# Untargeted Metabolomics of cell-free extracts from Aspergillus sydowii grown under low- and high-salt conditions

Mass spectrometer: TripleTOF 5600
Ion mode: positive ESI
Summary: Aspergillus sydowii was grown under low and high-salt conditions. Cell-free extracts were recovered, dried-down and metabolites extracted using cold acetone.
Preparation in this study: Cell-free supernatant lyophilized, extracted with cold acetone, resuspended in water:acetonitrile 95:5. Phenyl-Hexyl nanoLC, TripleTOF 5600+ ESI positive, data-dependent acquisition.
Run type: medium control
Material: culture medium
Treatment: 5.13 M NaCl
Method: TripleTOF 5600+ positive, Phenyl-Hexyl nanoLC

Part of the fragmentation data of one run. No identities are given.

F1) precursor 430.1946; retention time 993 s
Mz 133.066 Int 48 / Mz 227.037 Int 41 / Mz 228.047 Int 23 / Mz 231.036 Int 24 / Mz 266.131 Int 21 /
Mz 272.071 Int 30 / Mz 337.253 Int 49 / Mz 366.143 Int 33 / Mz 389.162 Int 44 / Mz 412.284 Int 100

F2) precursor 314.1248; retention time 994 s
Mz 182.081 Int 100 / Mz 219.173 Int 13 / Mz 254.867 Int 11 / Mz 260.204 Int 14 / Mz 261.185 Int 9 /
Mz 278.218 Int 49 / Mz 279.194 Int 40 / Mz 296.223 Int 39 / Mz 296.243 Int 29 / Mz 297.207 Int 24

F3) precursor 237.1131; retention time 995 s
Mz 123.008 Int 7 / Mz 125.060 Int 6 / Mz 135.081 Int 31 / Mz 165.905 Int 9 / Mz 173.100 Int 6 /
Mz 192.945 Int 8 / Mz 195.098 Int 11 / Mz 217.142 Int 63 / Mz 219.085 Int 13 / Mz 219.158 Int 100

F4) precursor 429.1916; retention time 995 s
Mz 133.065 Int 100 / Mz 237.131 Int 16 / Mz 265.125 Int 42 / Mz 279.104 Int 14 / Mz 341.021 Int 27 /
Mz 382.295 Int 27 / Mz 383.138 Int 12 / Mz 411.191 Int 15 / Mz 411.282 Int 17 / Mz 429.191 Int 15

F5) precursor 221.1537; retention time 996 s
Mz 111.081 Int 7 / Mz 137.096 Int 6 / Mz 153.093 Int 5 / Mz 161.127 Int 4 / Mz 165.090 Int 15 /
Mz 175.146 Int 10 / Mz 193.161 Int 32 / Mz 203.146 Int 7 / Mz 206.169 Int 9 / Mz 221.152 Int 100

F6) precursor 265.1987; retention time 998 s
Mz 135.059 Int 7 / Mz 175.108 Int 13 / Mz 217.142 Int 83 / Mz 219.153 Int 100 / Mz 245.172 Int 24 /
Mz 247.110 Int 10 / Mz 247.120 Int 10 / Mz 247.182 Int 17 / Mz 247.197 Int 12 / Mz 265.198 Int 40

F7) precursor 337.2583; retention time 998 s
Mz 117.090 Int 5 / Mz 143.107 Int 7 / Mz 145.122 Int 4 / Mz 202.102 Int 5 / Mz 209.136 Int 10 /
Mz 223.145 Int 4 / Mz 227.140 Int 6 / Mz 301.208 Int 11 / Mz 319.243 Int 30 / Mz 337.255 Int 100

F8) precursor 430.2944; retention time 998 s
Mz 209.144 Int 6 / Mz 213.156 Int 4 / Mz 227.136 Int 7 / Mz 319.242 Int 4 / Mz 319.256 Int 3 /
Mz 337.236 Int 7 / Mz 337.255 Int 18 / Mz 389.174 Int 4 / Mz 412.281 Int 51 / Mz 430.291 Int 100

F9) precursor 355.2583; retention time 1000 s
Mz 73.046 Int 13 / Mz 196.138 Int 13 / Mz 228.113 Int 10 / Mz 267.000 Int 79 / Mz 319.245 Int 9 /
Mz 320.236 Int 12 / Mz 320.255 Int 28 / Mz 337.242 Int 14 / Mz 337.267 Int 17 / Mz 338.258 Int 100

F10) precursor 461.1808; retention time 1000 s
Mz 129.055 Int 7 / Mz 133.065 Int 100 / Mz 147.048 Int 17 / Mz 163.039 Int 14 / Mz 279.124 Int 7 /
Mz 293.101 Int 13 / Mz 297.130 Int 6 / Mz 309.096 Int 10 / Mz 311.110 Int 14 / Mz 329.101 Int 6

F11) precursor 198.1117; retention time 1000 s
Mz 83.051 Int 16 / Mz 112.051 Int 48 / Mz 123.120 Int 13 / Mz 129.005 Int 45 / Mz 150.111 Int 21 /
Mz 151.116 Int 35 / Mz 157.028 Int 100 / Mz 157.044 Int 36 / Mz 163.103 Int 15 / Mz 171.113 Int 30

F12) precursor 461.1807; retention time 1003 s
Mz 129.053 Int 8 / Mz 133.064 Int 100 / Mz 147.044 Int 24 / Mz 151.074 Int 9 / Mz 163.039 Int 19 /
Mz 279.128 Int 8 / Mz 293.100 Int 18 / Mz 297.135 Int 8 / Mz 311.106 Int 8 / Mz 443.128 Int 8
